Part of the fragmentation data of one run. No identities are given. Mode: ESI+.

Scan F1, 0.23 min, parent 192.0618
151.035[0.09];146.030[0.11];129.020[0.16];128.019[1.00];111.009[0.04];110.009[0.27];105.003[0.02];100.024[0.10];86.993[0.04];82.014[0.07];68.982[0.03]

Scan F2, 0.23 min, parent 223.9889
204.101[0.03];183.062[0.05];182.985[0.18];161.047[0.04];160.972[0.05];160.046[0.50];159.969[1.00];156.997[0.13];151.036[0.03];147.991[0.13];142.939[0.17];141.959[0.89];139.056[0.03];132.051[0.07];131.974[0.20];128.019[0.05];113.964[0.92];102.022[0.04];100.024[0.05];97.029[0.04];86.061[0.04];72.937[0.03]

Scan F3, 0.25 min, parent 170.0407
170.041[0.03];165.036[0.08];153.033[0.02];152.037[0.03];151.035[0.13];148.027[0.07];147.025[0.28];146.030[0.19];137.041[0.05];130.017[0.22];129.021[0.16];128.019[1.00];124.087[0.03];119.030[0.07];118.035[0.05];112.896[0.30];110.009[0.09];105.003[0.03];101.025[0.02];100.024[0.10];96.922[0.08];86.993[0.02]

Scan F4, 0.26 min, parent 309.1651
309.165[0.05];234.964[0.06];232.877[0.05];188.073[0.08];180.894[0.05];166.084[0.08];114.893[1.00];112.896[0.73];98.919[0.04];96.922[0.55];90.977[0.06];82.945[0.04];80.948[0.18]

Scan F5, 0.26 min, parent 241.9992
201.023[0.07];200.026[0.08];199.026[0.50];183.013[0.06];182.016[0.08];181.060[0.12];181.015[0.44];179.063[0.22];166.084[0.10];163.049[0.26];162.053[0.09];161.052[0.36];157.004[0.06];143.042[0.06];138.994[0.08];116.891[0.11];114.893[1.00];112.896[0.53];106.951[0.14];96.922[0.06];90.977[0.13];82.945[0.11]

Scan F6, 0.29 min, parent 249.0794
207.057[0.07];190.048[0.18];189.047[1.00];179.063[0.10];170.041[0.06];166.037[0.02];165.036[0.14];162.053[0.04];161.052[0.28];148.026[0.14];147.025[0.92];143.041[0.07];136.048[0.30];130.015[0.03];129.014[0.21];119.030[0.06];112.896[0.02];101.020[0.03]

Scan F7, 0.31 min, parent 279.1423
238.001[0.10];236.998[0.92];219.049[0.13];218.989[0.14];203.015[0.39];178.942[0.05];177.035[0.07];166.084[0.11];166.072[0.15];147.003[0.09];133.991[0.06];132.987[1.00];131.008[0.05];122.071[0.06];114.066[0.07];105.004[0.05];103.013[0.17];96.922[0.08];83.022[0.23];80.948[0.48];62.982[0.10];61.040[0.17]

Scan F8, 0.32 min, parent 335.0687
316.063[0.13];294.048[0.14];293.046[0.64];276.037[0.19];275.036[1.00];249.057[0.16];232.047[0.12];231.046[0.59];229.031[0.12];213.036[0.16];205.067[0.14];203.051[0.37];189.036[0.36];188.058[0.15];187.056[0.96];185.041[0.12];177.072[0.18];169.046[0.14];161.041[0.34];159.062[0.46];145.046[0.13];119.030[0.21]

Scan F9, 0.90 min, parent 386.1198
150.055[0.25];133.048[0.10];132.045[1.00]

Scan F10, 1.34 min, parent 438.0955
415.083[0.23];398.073[0.19];397.071[0.65];328.104[0.04];327.100[0.26];272.046[0.06];259.069[0.15];259.039[0.11];257.981[0.21];255.038[0.11];254.034[0.91];237.027[0.05];236.023[0.74];233.061[0.06];228.055[0.16];211.048[0.05];210.044[1.00];194.019[0.12];193.037[0.05];192.033[0.58];180.066[0.06];105.034[0.20]

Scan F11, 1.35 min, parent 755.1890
438.097[0.09];416.085[0.06];415.082[0.34];398.074[0.17];397.071[1.00];353.080[0.05];345.113[0.05];328.104[0.04];327.102[0.25];277.049[0.04];272.044[0.04];259.039[0.05];255.038[0.05];254.033[0.58];237.027[0.05];236.023[0.54];228.054[0.05];218.014[0.04];210.044[0.41];192.033[0.22]

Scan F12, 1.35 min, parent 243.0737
203.051[0.12];202.048[1.00];182.070[0.04];149.023[0.06];121.029[0.03];107.039[0.03];106.037[0.05];105.034[0.11]

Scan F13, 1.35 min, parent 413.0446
326.065[0.06];325.064[0.59];263.072[0.07];208.006[0.08];180.066[0.31];148.061[0.07];118.065[0.35];105.034[1.00];91.927[0.04]

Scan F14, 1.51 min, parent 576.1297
438.098[0.14];416.085[0.06];415.082[0.32];398.074[0.22];397.071[1.00];353.081[0.09];328.106[0.05];327.101[0.30];277.048[0.06];272.044[0.05];259.039[0.11];255.037[0.10];254.034[0.88];237.027[0.07];236.023[0.77];233.061[0.09];228.055[0.11];218.012[0.05];211.048[0.07];210.044[0.77];192.033[0.38];105.034[0.08]

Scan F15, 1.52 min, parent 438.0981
438.097[0.06];415.081[0.27];398.074[0.14];397.071[0.81];353.080[0.11];327.101[0.40];277.047[0.12];260.089[0.26];259.038[0.07];257.981[0.17];255.037[0.06];254.034[0.99];242.079[0.24];236.023[0.91];233.060[0.06];228.054[0.13];218.012[0.07];211.047[0.12];210.044[1.00];192.033[0.53];180.065[0.26];105.034[0.50]

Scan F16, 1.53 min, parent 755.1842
621.611[0.04];610.828[0.04];438.097[0.07];415.082[0.32];398.072[0.06];397.071[1.00];327.102[0.20];281.099[0.05];254.034[0.50];236.023[0.41];228.052[0.04];210.044[0.38];192.033[0.17];129.902[0.04]

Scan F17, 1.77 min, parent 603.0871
411.116[0.09];361.075[0.04];360.070[0.27];338.088[0.05];323.135[0.03];250.039[0.02];242.795[0.03];234.199[0.02];217.067[0.10];216.063[0.59];185.040[0.10];184.037[1.00];173.955[0.02];162.055[0.15];74.919[0.02]

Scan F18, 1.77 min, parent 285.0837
285.084[0.36];245.031[0.12];244.027[1.00];243.076[0.02];239.139[0.11];197.128[0.21];179.118[0.06];165.074[0.11];164.071[0.96];163.063[0.07];157.061[0.04]

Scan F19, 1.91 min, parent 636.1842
472.358[0.06];362.084[0.07];299.147[0.07];297.088[0.34];187.056[0.08];186.053[1.00];184.876[0.05];164.070[0.32];84.893[0.04];76.981[0.05];53.898[0.05]

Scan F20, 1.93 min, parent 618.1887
533.532[0.02];498.038[0.03];362.085[0.14];340.104[0.05];280.092[0.14];279.090[0.83];254.045[0.03];227.079[0.04];204.044[0.29];199.021[0.04];187.056[0.05];186.053[1.00];167.885[0.02];164.071[0.12];156.011[0.09];124.087[0.13]

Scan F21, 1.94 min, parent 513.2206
340.103[0.03];257.113[0.15];240.106[0.13];239.103[1.00];212.111[0.10];211.108[0.86];179.070[0.09];164.070[0.15];157.061[0.16];129.030[0.10];61.040[0.03]

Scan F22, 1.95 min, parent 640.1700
384.068[0.11];362.084[0.17];301.211[0.20];301.072[0.05];227.079[0.03];221.003[0.02];199.021[0.03];187.056[0.09];186.053[1.00];164.072[0.02]

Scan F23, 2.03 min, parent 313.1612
313.161[1.00];295.152[0.02];279.134[0.05];273.084[0.06];237.123[0.02];224.175[0.02];175.123[0.02];148.004[0.02];83.061[0.02]

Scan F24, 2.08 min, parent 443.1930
443.192[0.72];282.101[0.25];267.156[0.26];266.145[0.07];260.088[0.09];259.085[1.00];256.223[0.07];241.075[0.31];239.090[0.07];233.092[0.09];213.801[0.06];189.043[0.07];130.065[0.36];91.024[0.05]

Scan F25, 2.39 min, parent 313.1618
313.161[1.00];295.151[0.08];283.217[0.03];277.144[0.05];272.052[0.06];271.151[0.08];167.894[0.03];154.026[0.05];139.006[0.04];137.059[0.06];128.070[0.07];105.069[0.03];83.061[0.06];81.070[0.04]

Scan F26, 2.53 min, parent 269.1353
269.135[0.79];252.159[0.03];251.149[0.04];251.127[0.06];251.091[0.06];250.143[0.23];233.081[0.05];232.133[0.17];229.067[0.15];228.231[0.03];228.084[0.05];228.063[1.00];228.042[0.04];223.096[0.04];220.099[0.03];205.085[0.03];195.065[0.03];151.112[0.04];131.049[0.15];91.054[0.05];85.065[0.04];83.060[0.05]

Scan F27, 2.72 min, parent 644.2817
268.085[0.02];245.069[0.03];227.158[0.11];226.155[0.98];157.080[0.06];156.077[1.00]

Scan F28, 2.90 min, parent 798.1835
752.132[0.04];546.109[0.19];545.107[0.76];421.074[0.06];333.058[0.25];310.041[0.19];292.033[0.08];289.067[0.46];267.055[0.05];266.052[0.65];249.044[0.05];248.042[0.93];227.071[0.14];209.059[0.04];204.017[0.04];183.044[0.16];180.999[0.06];178.038[0.07];165.034[0.22];160.028[1.00];142.018[0.76];91.054[0.25]

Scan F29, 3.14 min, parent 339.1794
339.178[1.00];321.180[0.06];299.079[0.06];298.073[0.32];297.166[0.60];276.060[0.10];275.057[0.58];257.046[0.09];173.992[0.05]

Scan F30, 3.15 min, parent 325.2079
325.206[1.00];307.200[0.15];285.070[0.11];265.190[0.12];261.146[0.08];251.139[0.10];220.169[0.47];202.158[0.14];123.161[0.07];53.019[0.06]

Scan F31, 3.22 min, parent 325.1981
325.197[1.00];261.184[0.04];234.830[0.04];131.085[0.04];91.927[0.04]

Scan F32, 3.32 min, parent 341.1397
341.139[1.00];324.219[0.05];301.139[0.28];278.149[0.17];277.140[0.20];260.140[0.04];260.123[0.06];259.131[0.25];189.052[0.06];177.053[0.06];172.848[0.04];152.044[0.06];149.844[0.04];139.036[0.52];88.025[0.04];83.061[0.06];62.982[0.04]

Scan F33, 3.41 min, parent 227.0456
204.967[0.17];187.076[0.22];186.982[0.07];186.956[0.71];186.018[0.94];181.951[0.38];181.012[0.11];178.070[0.12];169.977[0.19];164.060[0.13];163.940[0.59];163.003[1.00];155.054[0.14];146.961[0.17];144.992[0.60];140.013[0.12];128.951[0.29];125.986[0.15];116.997[0.14];109.101[0.07];98.986[0.18];84.960[0.59]

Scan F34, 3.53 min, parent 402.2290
362.204[0.29];361.201[1.00];333.205[0.03];316.198[0.04];315.194[0.31];298.187[0.04];297.185[0.21];296.304[0.03];279.173[0.17];266.007[0.03];251.088[0.03];239.144[0.04];221.130[0.03];148.032[0.03];129.032[0.03];126.892[0.02];79.035[0.02];55.995[0.02]

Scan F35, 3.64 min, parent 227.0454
204.967[0.13];204.029[0.11];186.956[0.73];186.018[1.00];184.985[0.12];181.951[0.32];181.013[0.09];169.977[0.13];163.940[0.41];163.003[0.94];146.961[0.15];144.992[0.57];143.997[0.09];135.007[0.11];128.951[0.36];125.986[0.16];116.997[0.14];105.935[0.10];102.970[0.10];98.987[0.25];84.960[0.62];55.935[0.11]

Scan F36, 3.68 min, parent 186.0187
167.013[0.06];146.059[0.29];145.049[0.06];144.982[0.33];144.138[0.06];121.966[0.35];104.046[1.00];102.946[0.04];88.022[0.08];84.960[0.06];64.016[0.39];61.040[0.11];61.006[0.04]

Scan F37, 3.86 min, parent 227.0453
227.045[0.09];204.968[0.06];204.029[0.10];186.956[0.45];186.019[1.00];184.986[0.09];181.950[0.17];181.013[0.10];169.977[0.13];167.013[0.04];163.940[0.34];163.003[0.77];146.961[0.10];144.992[0.42];140.013[0.07];128.951[0.17];125.986[0.10];116.997[0.12];101.986[0.10];98.987[0.17];84.960[0.52];55.935[0.07]

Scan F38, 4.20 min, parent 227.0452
227.046[0.12];204.967[0.08];186.982[0.07];186.956[0.30];186.019[1.00];184.986[0.09];181.951[0.13];181.014[0.07];169.978[0.08];163.941[0.16];163.003[0.72];161.970[0.08];144.992[0.43];140.996[0.07];140.013[0.10];128.951[0.14];125.986[0.10];117.980[0.06];116.997[0.12];98.987[0.15];84.960[0.41];55.935[0.06]

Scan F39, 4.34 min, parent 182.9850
181.051[0.03];173.996[0.02];143.034[0.03];142.045[0.19];141.983[0.19];130.020[0.04];122.029[0.02];122.013[0.04];121.040[0.03];121.015[0.03];120.015[0.03];119.029[0.04];118.967[0.13];113.963[0.03];110.024[0.10];101.018[0.02];100.075[0.04];98.984[0.03];97.983[0.03];61.040[1.00];60.958[0.08];60.045[0.03]

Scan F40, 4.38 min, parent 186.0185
146.059[0.27];144.982[0.67];144.139[0.06];129.029[0.05];121.966[0.40];104.045[1.00];103.050[0.05];88.022[0.05];66.000[0.04];64.016[0.37];61.040[0.20];60.045[0.05];55.992[0.04]

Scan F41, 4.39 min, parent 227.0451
227.046[0.11];204.967[0.10];186.981[0.15];186.956[0.50];186.019[1.00];184.987[0.15];181.950[0.21];169.978[0.18];163.940[0.33];163.003[0.69];161.969[0.11];146.961[0.10];144.992[0.49];141.983[0.08];140.995[0.10];135.008[0.10];128.951[0.23];125.986[0.13];117.980[0.10];116.997[0.08];98.986[0.24];84.960[0.55]

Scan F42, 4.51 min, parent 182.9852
174.862[0.03];143.034[0.08];142.045[0.16];141.983[0.22];122.030[0.05];122.013[0.03];121.040[0.05];121.015[0.10];120.015[0.05];119.029[0.03];118.967[0.10];110.024[0.05];100.076[0.09];98.984[0.02];72.081[0.03];61.040[1.00];60.958[0.02]

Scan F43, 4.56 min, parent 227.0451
227.046[0.08];186.981[0.17];186.956[0.37];186.018[1.00];184.986[0.20];181.951[0.13];169.977[0.11];163.965[0.08];163.940[0.17];163.003[0.63];161.969[0.13];146.962[0.08];144.992[0.35];140.996[0.11];140.013[0.08];139.988[0.10];128.951[0.14];125.986[0.15];117.980[0.10];116.997[0.09];98.986[0.13];84.960[0.36]

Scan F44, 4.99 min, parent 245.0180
245.018[0.18];203.992[1.00];199.012[0.07];186.019[0.21];180.975[0.38];177.966[0.04];175.997[0.04];173.980[0.04];163.003[0.08];162.966[0.07];162.907[0.06];160.002[0.38];157.986[0.08];144.992[0.05];136.986[0.41];133.962[0.07];132.991[0.14];125.970[0.04];118.975[0.05];114.980[0.05];107.959[0.05];61.040[0.04]

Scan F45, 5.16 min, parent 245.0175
245.018[0.22];204.991[0.04];203.991[1.00];199.012[0.15];180.975[0.39];173.980[0.05];162.907[0.24];160.001[0.58];157.985[0.07];136.985[0.31];134.970[0.06];133.962[0.15];132.991[0.16];114.980[0.18];111.103[0.04];107.959[0.08];98.930[0.04];66.089[0.03];61.040[0.06];54.901[0.04]

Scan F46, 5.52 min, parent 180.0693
140.081[0.03];140.068[0.06];139.988[0.35];139.086[0.05];116.972[0.06];106.037[0.12];105.034[1.00];99.092[0.20];98.984[0.03];97.050[0.03]

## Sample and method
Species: Rattus norvegicus
Mass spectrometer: Q Exactive
Preparation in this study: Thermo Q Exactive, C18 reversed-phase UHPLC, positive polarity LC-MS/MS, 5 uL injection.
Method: C18 RP-UHPLC, Q Exactive, positive mode
Material: urine
